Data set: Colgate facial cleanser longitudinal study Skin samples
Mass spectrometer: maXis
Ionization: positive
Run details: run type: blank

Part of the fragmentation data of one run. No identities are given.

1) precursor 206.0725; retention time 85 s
(97.0637,57)
(99.0048,1000)
(100.0072,122)
(105.0317,98)
(139.0712,68)
(157.0533,75)
(157.9930,61)
(164.9958,54)
(175.0207,426)
(187.1006,70)

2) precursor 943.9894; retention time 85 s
(180.9220,47)
(336.0169,120)
(494.9943,50)
(533.8427,94)
(549.2040,94)
(615.0870,170)
(636.0193,50)
(763.6584,52)
(782.7067,113)
(855.2052,86)
(872.2151,73)
(901.9382,99)
(918.9691,63)
(943.9822,1000)

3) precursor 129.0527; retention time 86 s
(87.0494,201)
(99.0053,213)
(118.9951,51)
(124.9601,64)
(129.0532,1000)

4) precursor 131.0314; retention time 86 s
(97.0270,97)
(102.9940,74)
(113.0590,111)
(131.0320,1000)

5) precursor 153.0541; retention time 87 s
(80.0193,101)
(108.0466,162)
(113.9863,149)
(119.0026,93)
(125.0658,189)
(136.1006,101)
(150.0245,156)
(153.0543,1000)

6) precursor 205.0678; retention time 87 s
(81.0313,76)
(99.0048,1000)
(99.0465,44)
(100.0094,137)
(144.1181,39)
(145.0973,51)
(157.0467,120)
(165.0894,48)
(169.0849,54)
(169.1175,37)
(175.0193,362)
(187.0977,82)
(187.1341,63)
(205.0644,560)

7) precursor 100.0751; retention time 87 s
(97.9931,107)
(100.0755,1000)

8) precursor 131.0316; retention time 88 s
(80.0241,147)
(84.0415,33)
(98.9985,115)
(113.0576,136)
(113.9644,96)
(123.9577,96)
(129.0492,117)
(131.0330,1000)

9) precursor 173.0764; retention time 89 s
(114.9366,133)
(121.0979,157)
(121.1576,113)
(125.0508,82)
(131.0309,488)
(157.0532,191)
(165.0051,201)
(169.0024,136)
(173.0803,1000)

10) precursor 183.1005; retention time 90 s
(95.0875,71)
(96.9989,86)
(119.0703,122)
(124.0472,67)
(124.0707,22)
(125.0553,95)
(165.0977,105)
(165.1202,95)
(166.0952,109)
(177.0369,68)
(183.0995,1000)

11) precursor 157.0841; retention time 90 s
(97.0624,124)
(111.0791,117)
(155.0161,130)
(157.0849,1000)

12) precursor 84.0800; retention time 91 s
(84.0437,133)
(84.0795,1000)

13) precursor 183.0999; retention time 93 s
(93.0716,129)
(98.9794,159)
(119.0710,169)
(122.0648,201)
(133.0861,148)
(137.0593,166)
(149.0134,196)
(149.1330,125)
(165.0849,201)
(165.1110,109)
(166.0955,141)
(167.1055,203)
(168.1028,136)
(183.0985,1000)

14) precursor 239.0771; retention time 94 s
(75.0477,69)
(91.0383,80)
(96.9947,72)
(107.0732,57)
(122.0598,56)
(123.0799,67)
(131.0299,1000)
(139.0428,256)
(149.0424,54)
(167.0264,108)
(181.0467,57)
(183.0269,56)
(187.1103,80)
(223.1297,70)

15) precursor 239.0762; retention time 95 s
(96.9985,106)
(97.1009,84)
(99.0755,83)
(107.0481,51)
(123.1045,73)
(127.1150,71)
(131.0305,1000)
(132.0332,41)
(139.0437,184)
(155.0683,41)
(173.0879,57)
(183.1160,61)
(211.0117,35)
(222.1076,50)

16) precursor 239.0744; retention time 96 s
(96.9949,406)
(102.0950,154)
(131.0320,1000)
(139.0460,214)
(151.0773,63)
(163.1102,83)
(175.0948,106)
(177.0398,117)
(181.0425,71)
(181.0872,95)
(193.1531,56)
(203.0954,86)
(205.1202,105)
(223.2117,98)

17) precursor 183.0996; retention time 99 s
(81.0664,100)
(119.0675,114)
(123.0413,314)
(125.0630,177)
(127.0371,148)
(133.0823,184)
(137.1025,247)
(140.9764,225)
(165.0916,255)
(167.1082,413)
(172.0294,236)
(183.0986,1000)

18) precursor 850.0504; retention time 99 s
(175.9847,91)
(227.9259,82)
(267.0187,88)
(274.9532,86)
(325.9334,75)
(409.9560,81)
(428.3882,79)
(543.9406,93)
(563.9689,194)
(675.9782,376)
(678.0187,83)
(808.0018,1000)
(809.0096,216)
(850.0488,658)

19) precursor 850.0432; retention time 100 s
(248.9125,83)
(299.9268,266)
(319.9323,103)
(340.9257,55)
(434.9148,60)
(436.9430,54)
(456.9638,53)
(541.9623,54)
(564.9645,79)
(656.0182,65)
(675.9695,229)
(807.9969,1000)
(808.9954,219)
(850.0453,528)

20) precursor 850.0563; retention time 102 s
(299.9243,86)
(309.9760,73)
(319.9377,66)
(366.0254,58)
(440.0008,58)
(452.9473,95)
(543.9581,67)
(552.0140,74)
(563.9825,69)
(655.9697,56)
(675.9832,230)
(676.9694,73)
(808.0014,1000)
(809.0276,121)

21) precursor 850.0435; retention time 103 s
(177.9910,91)
(228.9094,73)
(248.9145,111)
(255.9445,78)
(324.9413,79)
(339.9467,92)
(471.9953,77)
(543.9771,163)
(563.9740,146)
(675.9811,174)
(693.9927,123)
(807.9980,1000)
(809.0023,334)
(850.0497,236)

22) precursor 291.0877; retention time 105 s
(98.9777,84)
(101.0745,114)
(123.0436,206)
(139.0401,1000)
(155.1052,107)
(161.0604,104)
(165.0570,456)
(176.1054,92)
(191.0192,111)
(229.2190,194)
(257.0983,95)
(273.1386,111)
(273.8907,101)
(275.2174,93)

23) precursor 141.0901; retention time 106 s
(101.0160,49)
(113.9649,283)
(141.0904,1000)

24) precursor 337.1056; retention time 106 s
(155.0640,72)
(163.1160,199)
(172.0728,55)
(183.0267,157)
(191.0537,55)
(215.0658,112)
(229.0232,90)
(245.1126,92)
(248.0404,132)
(283.8723,122)
(289.0398,167)
(303.1112,114)
(319.2794,82)
(337.1073,1000)

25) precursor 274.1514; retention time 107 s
(75.0424,434)
(91.0421,1000)
(126.0802,444)
(133.0189,318)
(139.0432,389)
(139.1125,369)
(148.0010,444)
(164.9162,394)
(177.0383,293)
(217.1543,475)
(235.0925,333)
(240.1471,646)
(241.0595,338)
(255.2059,303)

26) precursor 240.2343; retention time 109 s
(96.9941,322)
(99.0433,153)
(101.0569,155)
(107.0889,125)
(131.0322,1000)
(139.0404,172)
(167.0191,99)
(191.0495,123)
(199.0036,97)
(205.1048,113)
(223.1718,139)
(223.2111,99)
(224.1260,144)
(240.2358,931)

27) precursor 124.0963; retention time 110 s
(82.0256,224)
(83.9773,414)
(107.0700,1000)
(108.0721,324)

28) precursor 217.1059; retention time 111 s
(91.0403,308)
(98.9724,346)
(138.0989,406)
(153.0809,357)
(154.0964,478)
(157.0765,385)
(163.0685,571)
(181.1227,418)
(183.1023,1000)
(184.1147,324)
(199.0987,730)
(199.1449,308)
(200.2013,549)
(207.0365,368)

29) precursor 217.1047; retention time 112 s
(97.0718,148)
(98.9833,176)
(99.0426,162)
(108.0437,142)
(118.9876,148)
(139.1089,182)
(154.0988,145)
(177.0104,173)
(183.1010,688)
(199.1319,148)
(199.1710,196)
(200.1410,159)
(201.1480,176)
(217.1061,1000)

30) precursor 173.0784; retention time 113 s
(98.9784,607)
(112.9932,393)
(115.0688,753)
(118.9980,1000)
(127.0732,596)
(139.0176,910)

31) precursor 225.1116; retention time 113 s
(115.1136,165)
(131.0823,185)
(136.0300,172)
(146.1154,136)
(151.0792,198)
(163.1046,177)
(165.1332,136)
(182.0919,31)
(191.1438,95)
(207.1371,375)
(208.1286,116)
(209.1022,141)
(225.1090,1000)

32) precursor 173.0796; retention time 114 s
(81.0670,227)
(95.0813,136)
(102.0548,213)
(113.0994,175)
(131.0299,127)
(139.1221,255)
(148.9745,141)
(173.0789,1000)

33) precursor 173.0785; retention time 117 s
(98.9716,135)
(131.0316,155)
(134.0416,155)
(150.0176,122)
(155.1086,257)
(155.1416,138)
(157.0823,108)
(173.0777,1000)

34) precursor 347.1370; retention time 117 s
(99.0771,84)
(133.0825,105)
(137.0421,100)
(153.0583,191)
(164.0832,94)
(167.0672,146)
(185.0819,1000)
(185.1562,116)
(211.0636,86)
(261.1850,86)
(270.0652,84)
(285.2772,92)
(329.2718,84)
(332.1439,88)

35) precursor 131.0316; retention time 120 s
(75.0426,65)
(85.0664,164)
(111.9691,78)
(112.9909,101)
(131.0310,1000)

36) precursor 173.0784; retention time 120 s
(113.9930,122)
(131.0090,89)
(131.0275,84)
(150.0159,84)
(155.0708,96)
(173.0771,1000)

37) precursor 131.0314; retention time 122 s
(113.9636,171)
(114.0538,124)
(131.0303,1000)

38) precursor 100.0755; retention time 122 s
(100.0463,75)
(100.0747,1000)

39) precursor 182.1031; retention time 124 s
(107.0695,719)
(119.0688,667)
(134.9979,667)
(141.0887,675)
(149.0171,1000)
(163.0749,395)
(164.0986,404)
(182.1034,535)

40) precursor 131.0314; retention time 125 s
(87.0376,111)
(112.9893,66)
(113.0568,68)
(131.0319,1000)

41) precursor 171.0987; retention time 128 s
(84.0418,139)
(111.0810,110)
(113.0925,44)
(115.0054,131)
(115.0747,83)
(131.0313,290)
(152.1214,85)
(153.0914,116)
(171.1011,1000)

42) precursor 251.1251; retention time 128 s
(105.0684,72)
(117.0872,87)
(127.1114,75)
(135.0835,78)
(147.0640,87)
(153.0047,91)
(205.1257,91)
(206.0591,131)
(214.9608,68)
(215.1281,134)
(219.0145,69)
(233.1663,76)
(245.1073,68)
(251.1282,1000)

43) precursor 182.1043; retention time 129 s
(103.0757,143)
(119.0655,454)
(125.0506,479)
(139.0822,706)
(140.0510,563)
(157.9797,563)
(163.0776,302)
(165.0008,504)
(165.0948,1000)
(177.9734,403)

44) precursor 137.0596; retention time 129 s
(94.0410,115)
(137.0607,1000)

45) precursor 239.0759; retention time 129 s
(93.0678,89)
(95.0830,89)
(96.9933,68)
(99.0788,78)
(115.0075,117)
(127.0720,77)
(129.9958,83)
(131.0312,1000)
(139.0464,122)
(184.0660,62)
(219.0561,48)
(223.0987,44)
(223.1345,97)
(235.2437,52)

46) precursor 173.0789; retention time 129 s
(98.9742,72)
(109.0978,78)
(129.0548,81)
(141.0425,94)
(150.0115,58)
(150.9536,69)
(151.0278,60)
(173.0779,1000)

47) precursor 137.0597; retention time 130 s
(91.0535,59)
(101.0967,73)
(105.0382,105)
(122.0366,66)
(137.0615,1000)

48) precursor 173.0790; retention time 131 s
(75.0414,117)
(95.0855,171)
(113.0260,162)
(116.9691,123)
(131.0361,168)
(132.0055,174)
(134.9619,219)
(137.0981,99)
(149.9782,207)
(150.0190,120)
(164.9838,228)
(173.0764,1000)

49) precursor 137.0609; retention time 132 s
(121.0829,124)
(137.0597,1000)

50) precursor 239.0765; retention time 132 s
(93.0668,74)
(96.9959,245)
(109.0651,81)
(111.0873,99)
(127.1091,108)
(131.0297,1000)
(139.0442,65)
(165.0903,55)
(172.0598,72)
(179.0691,123)
(199.0589,60)
(209.1138,58)
(221.1352,74)
(223.2025,81)

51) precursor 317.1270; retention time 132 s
(89.0505,323)
(149.0600,424)
(167.0695,296)
(185.0849,638)
(194.0586,619)
(194.1265,339)
(197.0822,949)
(198.0919,307)
(209.0810,673)
(227.0906,615)
(233.0788,339)
(249.0797,257)
(281.1031,1000)
(289.0191,257)

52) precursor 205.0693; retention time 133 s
(81.0321,111)
(82.0342,48)
(99.0039,1000)
(115.0783,49)
(141.0904,54)
(144.1231,45)
(157.0499,47)
(165.0101,66)
(171.0981,51)
(175.0217,481)
(187.0961,330)
(188.1011,99)
(190.1045,47)
(205.0666,767)

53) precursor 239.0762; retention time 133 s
(96.9964,109)
(107.0450,61)
(113.0599,78)
(114.9967,129)
(116.9637,64)
(131.0320,1000)
(139.0462,206)
(151.0994,73)
(157.0170,82)
(161.0560,75)
(181.0678,97)
(181.0888,86)
(220.0772,94)
(223.2088,115)

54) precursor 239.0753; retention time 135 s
(107.0801,40)
(131.0327,1000)
(137.0965,74)
(139.0412,67)
(149.0395,62)
(163.1112,53)
(177.0891,58)
(179.1053,68)
(181.0822,45)
(183.0665,40)
(200.2020,63)
(215.0477,46)
(223.1166,44)

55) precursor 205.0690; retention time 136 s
(81.0323,112)
(99.0052,1000)
(115.0337,72)
(131.0332,74)
(141.0838,74)
(145.1089,97)
(163.0300,79)
(173.1157,80)
(174.0166,99)
(175.0244,337)
(187.0971,412)
(188.0991,85)
(189.1544,102)
(205.0694,534)

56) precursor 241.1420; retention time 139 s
(96.9932,669)
(111.0448,184)
(131.0279,210)
(135.1187,195)
(181.0860,169)
(205.1274,206)
(207.0807,202)
(207.1110,184)
(223.1259,404)
(223.2047,221)
(225.1210,416)
(225.1441,272)
(233.0643,169)
(241.1427,1000)

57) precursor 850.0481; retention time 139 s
(227.9344,72)
(307.9305,66)
(319.9356,69)
(320.9175,97)
(451.9732,67)
(471.9696,73)
(563.9564,123)
(611.0583,67)
(675.9796,219)
(695.9905,84)
(808.0007,1000)
(809.0079,304)
(810.0128,71)
(850.0587,227)

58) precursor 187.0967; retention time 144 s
(83.0855,186)
(86.0694,214)
(95.0896,134)
(99.0107,214)
(109.0636,360)
(123.0787,73)
(152.0009,121)
(163.0216,164)
(170.0905,98)
(171.0462,45)
(171.1469,156)
(176.9819,121)
(183.1229,186)
(187.1004,1000)

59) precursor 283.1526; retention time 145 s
(99.0445,130)
(127.0420,88)
(132.0402,72)
(163.0722,72)
(195.1133,84)
(197.1163,75)
(204.0697,73)
(207.0639,68)
(209.1090,68)
(265.1449,183)
(265.1819,92)
(281.1324,185)
(281.1618,66)
(283.1498,1000)

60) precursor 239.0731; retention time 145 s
(96.9926,130)
(109.0986,83)
(111.0794,100)
(131.0313,1000)
(133.0390,108)
(135.0650,95)
(139.0405,106)
(153.0878,135)
(175.1092,117)
(183.1736,86)
(187.0095,83)
(195.1034,193)
(221.0462,106)
(223.1385,105)

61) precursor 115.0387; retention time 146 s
(114.0555,756)
(114.0907,1000)
(114.8857,125)
(115.0372,613)

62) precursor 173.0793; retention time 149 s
(113.9619,113)
(115.0073,95)
(130.9941,91)
(131.0382,159)
(132.0044,117)
(132.0399,91)
(148.9799,22)
(155.1101,188)
(157.0867,87)
(173.0789,1000)

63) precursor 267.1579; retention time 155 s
(91.0443,25)
(178.0651,26)
(179.1443,42)
(185.1139,36)
(191.1067,63)
(203.1363,26)
(223.0914,28)
(231.1281,27)
(237.1069,28)
(249.1104,670)
(249.1470,126)
(249.1992,33)
(250.1137,118)
(267.1560,1000)

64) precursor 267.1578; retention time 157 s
(167.1071,28)
(191.0677,30)
(192.1154,29)
(204.0804,67)
(207.0610,28)
(213.1180,42)
(221.1526,28)
(231.1213,39)
(237.1179,32)
(249.1149,648)
(249.1499,126)
(250.1148,125)
(251.1634,31)
(267.1591,1000)

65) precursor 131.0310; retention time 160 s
(81.0330,79)
(99.0046,90)
(131.0322,1000)

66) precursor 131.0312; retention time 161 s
(111.9872,117)
(115.0406,104)
(121.0291,126)
(122.0199,58)
(124.9981,19)
(131.0330,1000)

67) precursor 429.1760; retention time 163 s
(133.0542,242)
(158.0748,235)
(173.0904,144)
(197.0872,117)
(207.0955,149)
(219.0943,319)
(233.1193,520)
(249.1120,347)
(250.1205,191)
(251.1264,1000)
(252.1298,235)
(255.1399,119)
(329.1167,138)
(354.2266,123)

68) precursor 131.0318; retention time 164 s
(99.0071,55)
(131.0299,1000)

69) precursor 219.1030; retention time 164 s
(119.0817,162)
(129.0666,172)
(143.0805,187)
(153.0082,197)
(157.0840,217)
(159.0777,533)
(163.0699,182)
(169.0586,189)
(174.0702,217)
(187.0737,179)
(187.9992,177)
(189.0875,1000)
(201.0876,250)
(201.1190,207)

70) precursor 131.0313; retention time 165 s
(90.0199,56)
(106.0600,20)
(121.9659,45)
(131.0325,1000)

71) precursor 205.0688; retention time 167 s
(81.0247,115)
(98.9772,96)
(99.0048,1000)
(140.0359,92)
(143.0707,137)
(149.0955,129)
(150.9931,161)
(151.0759,109)
(169.0824,100)
(175.0218,311)
(186.0820,67)
(193.9800,100)
(195.0188,94)
(205.0716,688)

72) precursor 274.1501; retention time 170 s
(91.0430,626)
(109.1019,707)
(119.0909,626)
(131.0336,717)
(150.1405,485)
(167.0210,525)
(171.1007,849)
(187.1153,525)
(195.1337,485)
(197.1198,1000)
(239.1452,727)
(243.0522,515)
(252.0966,586)
(256.2522,515)

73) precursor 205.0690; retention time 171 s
(81.0313,116)
(99.0050,1000)
(115.1180,82)
(117.0715,66)
(133.0135,67)
(141.0988,80)
(143.1057,67)
(146.9946,39)
(164.0599,91)
(170.0887,72)
(170.1575,62)
(175.0215,219)
(186.9933,101)
(205.0712,419)

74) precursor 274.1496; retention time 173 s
(91.0372,396)
(105.0689,359)
(125.0604,434)
(133.0190,472)
(142.0220,447)
(161.0937,428)
(166.1096,359)
(172.0367,384)
(181.0511,1000)
(215.1628,359)
(240.1341,340)
(247.0743,346)
(255.2310,396)
(255.2761,478)

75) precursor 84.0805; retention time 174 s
(84.0433,176)
(84.0808,1000)

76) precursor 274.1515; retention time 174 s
(91.0387,1000)
(97.0635,447)
(135.0824,535)
(156.1084,412)
(161.0950,412)
(165.0885,412)
(167.1078,406)
(193.1326,512)
(207.1153,406)
(221.1532,565)
(239.1726,500)
(241.1381,453)
(256.0800,382)
(257.1896,370)

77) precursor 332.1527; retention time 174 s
(99.0795,163)
(149.0583,1000)
(167.0719,260)
(196.8564,189)
(211.0811,163)
(237.0931,248)
(253.1270,283)
(254.1258,159)
(255.1276,193)
(257.2417,213)
(277.1169,417)
(295.1307,248)
(295.1957,169)
(312.1892,161)

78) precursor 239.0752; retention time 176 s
(93.0682,176)
(96.9930,168)
(121.0978,209)
(131.0319,1000)
(132.0382,310)
(137.1324,222)
(139.0423,233)
(161.0988,183)
(195.1227,165)
(205.1273,199)
(215.9982,204)
(220.0799,155)
(221.1541,183)
(223.1244,196)

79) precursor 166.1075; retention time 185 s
(81.0663,923)
(85.0591,962)
(97.1070,1000)
(124.9887,667)
(149.0514,974)
(149.0870,179)

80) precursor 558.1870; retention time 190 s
(127.0735,82)
(168.0635,75)
(181.0485,1000)
(181.1075,79)
(182.0558,170)
(199.0608,78)
(325.0910,78)
(343.1091,167)
(371.1110,70)
(374.1016,97)
(437.0866,73)
(500.0151,80)
(523.2869,75)
(555.3736,88)

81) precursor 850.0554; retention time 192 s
(157.0867,74)
(228.9103,59)
(297.9358,68)
(319.9371,55)
(331.1125,58)
(375.1409,71)
(543.9540,109)
(561.9698,73)
(563.9721,91)
(675.9653,120)
(676.0009,90)
(808.0048,1000)
(809.0042,189)
(850.0439,434)

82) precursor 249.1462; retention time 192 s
(121.0545,78)
(171.1210,61)
(189.0754,107)
(189.1128,88)
(191.9714,81)
(205.0028,67)
(208.0389,61)
(215.1290,1000)
(223.0403,29)
(223.1154,62)
(233.1382,175)
(247.1338,76)
(249.1496,603)

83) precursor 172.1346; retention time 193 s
(95.0826,173)
(99.0754,150)
(109.1005,265)
(115.0038,245)
(131.0333,405)
(146.9806,144)
(151.0267,183)
(155.1051,1000)
(172.1375,314)

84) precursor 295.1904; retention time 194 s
(99.0472,643)
(151.0380,673)
(151.1479,438)
(183.1085,468)
(190.0567,596)
(198.1032,491)
(199.1512,579)
(207.1101,433)
(259.1716,602)
(277.1801,673)
(279.1693,532)
(279.1970,421)
(293.1771,684)
(295.1945,1000)

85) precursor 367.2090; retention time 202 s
(151.0779,118)
(183.0705,135)
(233.1131,184)
(244.1727,116)
(245.1483,182)
(251.1209,1000)
(261.1868,121)
(293.1355,187)
(347.1770,118)
(349.2002,121)
(350.2071,118)
(351.2556,152)
(365.1790,135)
(365.2039,130)

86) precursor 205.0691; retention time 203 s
(81.0313,273)
(91.0350,70)
(99.0050,1000)
(100.0086,62)
(117.0185,54)
(141.0458,74)
(145.1023,101)
(157.0473,63)
(168.1221,56)
(175.0188,508)
(179.0080,67)
(187.1324,64)
(189.0994,57)
(205.0656,622)

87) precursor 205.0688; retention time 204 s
(81.0308,47)
(83.0341,25)
(89.0600,28)
(99.0050,1000)
(117.0114,32)
(130.0181,28)
(141.0706,31)
(145.1223,31)
(149.1009,34)
(157.0558,34)
(169.0894,35)
(175.0224,353)
(189.1118,67)
(205.0688,524)

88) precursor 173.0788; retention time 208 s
(75.0442,191)
(95.0850,136)
(112.9893,132)
(130.9689,104)
(131.0324,306)
(137.1315,113)
(151.0243,110)
(163.0079,93)
(173.0799,1000)

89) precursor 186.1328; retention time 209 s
(75.0292,167)
(100.0718,117)
(135.0896,117)
(148.9740,111)
(160.0756,117)
(163.1157,1000)
(167.1120,146)
(169.0801,106)
(170.0506,134)
(181.0398,131)
(181.1243,219)
(182.9997,148)
(183.9610,115)
(186.1316,998)

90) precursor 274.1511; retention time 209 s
(75.0473,482)
(91.0414,525)
(107.0635,539)
(113.1347,419)
(181.0510,482)
(187.0893,433)
(193.1616,397)
(197.1174,844)
(217.0751,419)
(219.2107,624)
(239.1694,532)
(255.1956,482)
(257.1417,426)
(259.1759,1000)

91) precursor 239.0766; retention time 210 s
(96.9970,136)
(97.1030,117)
(111.9824,115)
(131.0341,1000)
(133.0345,81)
(133.0875,186)
(139.0489,175)
(145.1079,96)
(175.1205,95)
(193.0845,86)
(193.1609,89)
(205.1148,92)
(221.1591,99)
(223.1050,95)
